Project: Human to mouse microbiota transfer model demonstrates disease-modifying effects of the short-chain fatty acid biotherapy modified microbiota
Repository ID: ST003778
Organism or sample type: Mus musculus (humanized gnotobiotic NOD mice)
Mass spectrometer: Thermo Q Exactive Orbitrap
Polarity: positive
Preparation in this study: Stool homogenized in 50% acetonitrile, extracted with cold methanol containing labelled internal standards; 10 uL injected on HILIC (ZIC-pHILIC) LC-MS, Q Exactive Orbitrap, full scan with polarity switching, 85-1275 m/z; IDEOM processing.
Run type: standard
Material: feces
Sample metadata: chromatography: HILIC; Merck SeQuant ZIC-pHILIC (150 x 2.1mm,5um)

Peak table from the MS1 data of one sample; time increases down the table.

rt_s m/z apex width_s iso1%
574 347.095 1.5e5 18 -
574 142.123 1.4e5 10 -
574 129.066 1.4e5 10 -
574 316.189 1.2e5 30 -
575 340.204 1.4e5 25 -
575 442.902 1.1e5 38 -
577 144.066 2.5e5 28 -
577 88.076 2.0e5 7 -
577 103.087 1.2e5 15 -
578 89.071 3.0e5 97 -
578 237.087 1.5e5 13 -
579 396.219 1.3e5 19 -
579 552.812 1.2e5 15 -
580 146.118 1.1e5 16 -
580 187.108 1.0e5 10 -
581 261.121 1.2e5 21 -
581 277.731 1.0e5 20 -
582 88.076 2.0e5 9 -
582 340.192 1.9e5 11 -
582 216.087 1.1e5 32 -
585 184.109 1.6e5 14 -
586 212.068 2.1e5 38 -
586 222.098 1.7e5 31 -
588 207.113 1.1e5 12 -
589 236.073 2.6e5 18 -
589 356.007 2.5e5 17 -
589 340.226 2.1e5 15 -
589 166.975 1.6e5 12 -
589 483.980 1.2e5 16 -
590 210.051 7.6e5 14 -
590 399.997 2.4e5 18 -
590 378.016 1.5e5 15 -
590 186.222 1.2e5 30 -
590 651.943 1.2e5 6 -
590 256.166 1.1e5 35 -
591 250.042 3.9e5 16 -
591 103.054 3.6e5 14 -
591 149.060 2.8e5 18 -
592 250.053 7.9e5 34 14
592 188.069 3.5e5 13 -
592 421.979 2.7e5 22 -
592 629.963 1.3e5 16 -
592 211.181 1.1e5 25 -
592 212.017 1.1e5 12 -
592 316.014 4.6e5 16 -
592 118.065 3.2e5 18 -
592 131.049 3.1e5 15 -
592 166.106 1.7e5 8 -
592 163.133 1.1e5 38 -
593 166.072 3.2e5 15 -
593 476.330 1.2e5 13 -
593 111.044 1.2e5 38 -
594 401.247 1.4e5 16 -
595 212.129 3.1e5 26 -
595 166.110 2.4e5 12 -
595 189.074 2.2e5 16 -
595 340.329 1.9e5 23 -
595 166.060 1.7e5 14 -
595 128.082 1.1e5 31 -
596 212.117 4.5e5 34 -
596 183.066 1.1e5 22 -
597 185.043 2.6e5 12 -
597 379.238 1.4e5 15 -
598 212.112 2.5e5 11 -
598 453.278 1.5e5 11 -
598 413.791 1.3e5 8 -
598 150.076 1.3e5 8 -
599 114.055 2.3e5 26 -
599 192.066 1.8e5 13 -
599 340.204 1.3e5 8 -
599 113.071 1.1e5 33 -
600 184.061 3.4e5 13 -
600 132.066 2.7e5 22 -
600 252.159 1.4e5 27 -
600 225.111 1.3e5 10 -
600 292.877 1.3e5 40 -
600 252.144 1.3e5 39 -
600 125.107 1.1e5 8 -
601 279.159 2.6e5 42 -
601 100.112 1.7e5 39 -
601 105.074 1.5e5 11 -
601 196.061 1.2e5 14 -
601 121.029 1.2e5 14 -
602 302.125 5.0e5 12 -
602 343.154 1.7e5 6 -
602 145.097 1.4e5 18 -
602 203.956 1.1e5 36 -
603 212.074 3.6e5 35 -
603 348.774 1.5e5 15 -
603 174.113 1.4e5 10 -
603 679.451 1.3e5 10 -
604 237.196 3.0e5 85 -
604 116.144 2.4e5 64 -
604 111.056 1.5e5 20 -
605 137.069 4.1e5 8 -
605 380.875 3.9e5 20 -
605 154.086 1.8e5 12 -
606 235.689 3.7e5 31 -
606 95.060 3.0e5 16 -
606 88.076 2.5e5 33 -
